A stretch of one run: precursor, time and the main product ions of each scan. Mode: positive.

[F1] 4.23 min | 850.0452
strong (>30%): 187.159 256.171 271.108 287.004 311.141 324.734 356.742 359.937 372.887 383.063 409.269 538.842 543.986 626.754 635.960 656.890 687.040 721.781 737.585 807.999 810.019 850.042
medium (5-30%): 283.931 350.820 428.834 436.850 485.002 550.828 559.728 561.065 595.069 625.883 639.338 642.126 675.686 704.971

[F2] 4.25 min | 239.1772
strong (>30%): 105.029 120.062 130.969 132.071 161.129 166.060 175.076 175.116 176.064 184.124 196.986 197.989
medium (5-30%): 108.047 114.112 133.090 163.073 168.084 173.928 175.913 176.198 187.919 197.117 203.090 221.109 229.114

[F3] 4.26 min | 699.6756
strong (>30%): 169.117 203.101 217.075 221.115 231.053 238.961 249.106 270.340 295.189 296.947 361.958 365.807 381.116 387.958 395.475 413.245 451.497 467.786 527.518 553.543 553.678 553.992 554.043 555.209 558.915 560.547 561.409 562.540 563.047 565.959 566.970 574.056 587.702 649.944 677.992 694.774

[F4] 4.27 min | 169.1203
strong (>30%): 83.088 84.960 124.083 128.946 129.133 130.130 131.925 169.123
medium (5-30%): 127.086 151.010

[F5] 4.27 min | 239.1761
strong (>30%): 111.054 133.024 133.104 153.042 163.076 166.119 175.079 175.115 175.173 181.109 184.119 199.991 216.109 239.174
medium (5-30%): 126.046 152.924 153.141 155.184 160.013 177.062 183.088 185.130 186.119 196.083 203.099 205.072 221.115
weak (<5%): 233.966

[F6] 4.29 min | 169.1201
strong (>30%): 138.979 142.054 169.119
medium (5-30%): 113.101 138.958 146.962
weak (<5%): 119.998

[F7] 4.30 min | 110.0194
strong (>30%): 87.005 87.121 97.029 99.014
medium (5-30%): 98.867 104.961

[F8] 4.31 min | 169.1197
strong (>30%): 111.116 169.119
medium (5-30%): 81.988 136.958 153.138

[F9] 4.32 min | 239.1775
strong (>30%): 80.949 90.974 111.058 120.059 155.966 168.100 175.115 184.117 185.093 208.081 217.136 239.175
medium (5-30%): 151.145 191.938 207.087

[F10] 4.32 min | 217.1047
strong (>30%): 98.019 153.074 154.047 162.080 172.074 191.151 193.030 199.166 217.108
medium (5-30%): 81.958 192.980

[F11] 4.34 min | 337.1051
strong (>30%): 337.104
medium (5-30%): 99.114 168.041 202.875 210.907 214.039 215.808 298.113 319.280 325.136 331.211

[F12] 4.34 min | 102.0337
strong (>30%): 79.015 84.958 88.025 90.523 99.526

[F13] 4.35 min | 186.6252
strong (>30%): 102.051 111.123 129.129 145.036 163.940 164.118 169.122 171.163 175.115 184.101 184.121
medium (5-30%): 129.066 143.878 145.063 183.121 184.868 184.993 185.074

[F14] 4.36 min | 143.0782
strong (>30%): 82.014 88.025 97.027 97.108 97.989 111.041 111.984 113.963 125.057 125.096 126.100 132.071 134.014 140.045 141.080 143.076
medium (5-30%): 102.039 140.820

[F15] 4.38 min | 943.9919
strong (>30%): 943.998
medium (5-30%): 128.915 225.070 313.181 401.991 430.021 443.013 484.447 485.796 587.162 594.972 606.853 607.186 618.777 635.053 646.128 651.034 669.201 673.760 684.848 702.092 709.592 710.790 718.384 729.541 736.862 757.659 769.370 796.526 802.867 842.170 842.851 853.493 922.019 926.030 935.400

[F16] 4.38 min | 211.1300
strong (>30%): 211.130
medium (5-30%): 108.034 123.080 125.986 127.077 130.082 131.973 143.997 149.060 153.973 169.119 170.153 176.101 179.033 184.136 186.838

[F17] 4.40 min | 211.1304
strong (>30%): 211.129
medium (5-30%): 95.087 105.035 109.060 111.039 133.965 147.052 149.062 167.083 168.915 169.122 169.177 170.127 170.984 175.108 178.215 195.118 204.245

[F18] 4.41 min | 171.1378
strong (>30%): 79.056 125.095 143.106 171.141
medium (5-30%): 111.937 126.100 131.971 134.977 147.134 148.977

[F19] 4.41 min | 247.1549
strong (>30%): 99.044 100.993 116.006 133.086 145.053 173.096 182.089 187.093 239.115
medium (5-30%): 125.097 125.982 146.055 187.121 188.001 190.989 218.025 225.109

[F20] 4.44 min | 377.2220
strong (>30%): 165.105 249.100 250.108 301.873
medium (5-30%): 84.958 171.884 192.095 203.099 221.100 222.954 225.004 231.086 251.081 267.107 296.190 308.115 317.230 319.059 331.211 334.246 377.226

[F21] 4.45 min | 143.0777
strong (>30%): 93.049 98.988 113.963 115.978 125.097 125.991 131.032 138.020 143.078
medium (5-30%): 84.962 92.005 118.964 131.973 132.831 133.979

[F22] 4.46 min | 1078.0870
strong (>30%): 157.085
medium (5-30%): 83.023 158.087 159.059 344.832 382.410 455.655 488.766 509.103 581.098 582.897 618.273 618.629 671.033 685.077 719.279 740.964 745.576 768.108 770.788 777.514 802.986 803.487 833.924 840.827 844.561 855.149 868.548 870.424 873.283 878.354 901.489 922.024 938.193 1034.706 1038.790

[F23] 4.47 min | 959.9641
strong (>30%): 959.967
medium (5-30%): 279.247 315.716 319.152 369.192 397.115 415.835 420.861 423.762 436.763 501.813 548.726 565.099 589.100 626.710 643.987 655.882 666.196 667.264 670.148 681.891 688.782 714.016 714.829 716.951 752.911 811.011 811.452 812.070 815.018 815.149 845.098 922.006 937.852 941.991
weak (<5%): 957.989

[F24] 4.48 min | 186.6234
strong (>30%): 111.112 116.926 120.061 128.955 129.125 148.965 153.074 161.051 163.112 175.114 181.125 184.121
medium (5-30%): 102.047 107.084 127.091 148.941 167.073

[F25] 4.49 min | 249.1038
strong (>30%): 103.047 153.074 177.044 178.913 211.063 213.109 221.112 233.158 245.119
medium (5-30%): 117.087 184.117

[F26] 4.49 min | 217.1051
strong (>30%): 99.043 105.031 135.924 144.067 146.082 153.073 162.076 175.108 179.031 192.111 194.949 196.953 217.103
medium (5-30%): 153.852 154.074

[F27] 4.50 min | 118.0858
strong (>30%): 118.085
medium (5-30%): 113.967

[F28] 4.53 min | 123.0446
strong (>30%): 79.018 88.025 97.031 100.033 102.033

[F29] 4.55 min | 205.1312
strong (>30%): 116.083 120.062 126.060 165.090 167.076 170.085 175.116 177.081 184.122 187.007 205.131
medium (5-30%): 175.845 176.196 181.079 185.905 186.950

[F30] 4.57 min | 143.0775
strong (>30%): 96.088 98.914 102.031 102.969 113.961 125.055 125.095 131.962 131.978 140.846

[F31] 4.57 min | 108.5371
strong (>30%): 86.006 97.514 98.013 98.511
medium (5-30%): 98.590 98.642 98.782 101.556

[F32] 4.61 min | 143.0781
strong (>30%): 82.019 84.962 87.010 96.012 105.124 111.043 119.005 120.027 122.015 124.959 125.095 125.986 131.973 141.076
medium (5-30%): 102.033

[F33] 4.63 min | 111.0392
strong (>30%): 88.023 88.874 97.029 99.013

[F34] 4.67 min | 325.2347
strong (>30%): 169.118 170.121 179.106
medium (5-30%): 95.081 96.090 97.104 97.989 102.093 113.133 127.153 151.103 157.127 159.009 162.082 168.039 180.104 187.132 191.132 204.253 211.132 230.129 231.091 244.111 249.163 258.167 259.085 273.178 285.128 285.280 290.934 298.116 299.153 303.148 311.014 325.236

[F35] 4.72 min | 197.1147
strong (>30%): 109.029 139.112 157.122 172.973 179.104
medium (5-30%): 93.068 97.096 105.031 121.105 133.081 139.035 152.040 155.921

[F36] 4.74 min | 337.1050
strong (>30%): 337.107
medium (5-30%): 121.103 163.040 179.103 181.082 181.119 188.972 197.120 208.035 210.956 239.232 268.304 275.090 293.255 296.324 314.146 319.219 328.824 331.218 335.221
weak (<5%): 269.785

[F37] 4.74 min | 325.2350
strong (>30%): 123.084 164.919 168.985 169.119 170.122 175.956 176.972 179.106 187.127 197.112 221.103 222.091 265.048 267.270 284.286 286.136 286.284 287.129 289.157 295.127 305.146 307.090
medium (5-30%): 147.071

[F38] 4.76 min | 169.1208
strong (>30%): 111.117 128.947 129.126 130.085 141.030 169.120
medium (5-30%): 163.851

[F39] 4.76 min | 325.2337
strong (>30%): 99.045 128.018 169.123 179.100 207.122 239.275 304.146
medium (5-30%): 117.094 138.095 140.066 160.991 185.085 193.152 206.196 207.079 211.097 215.020 216.963 221.940 239.044 249.101 265.256 282.897 285.283 306.195 315.236 323.181

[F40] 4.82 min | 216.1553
strong (>30%): 133.905 138.069 139.110 151.827 157.085 157.122 172.033 175.113 186.928 196.128 197.131 208.902
medium (5-30%): 166.078

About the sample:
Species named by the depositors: Homo sapiens
Instrument: maXis
Method: UPLC-Q-TOF maXis positive mode
Material: personal beauty product
Title: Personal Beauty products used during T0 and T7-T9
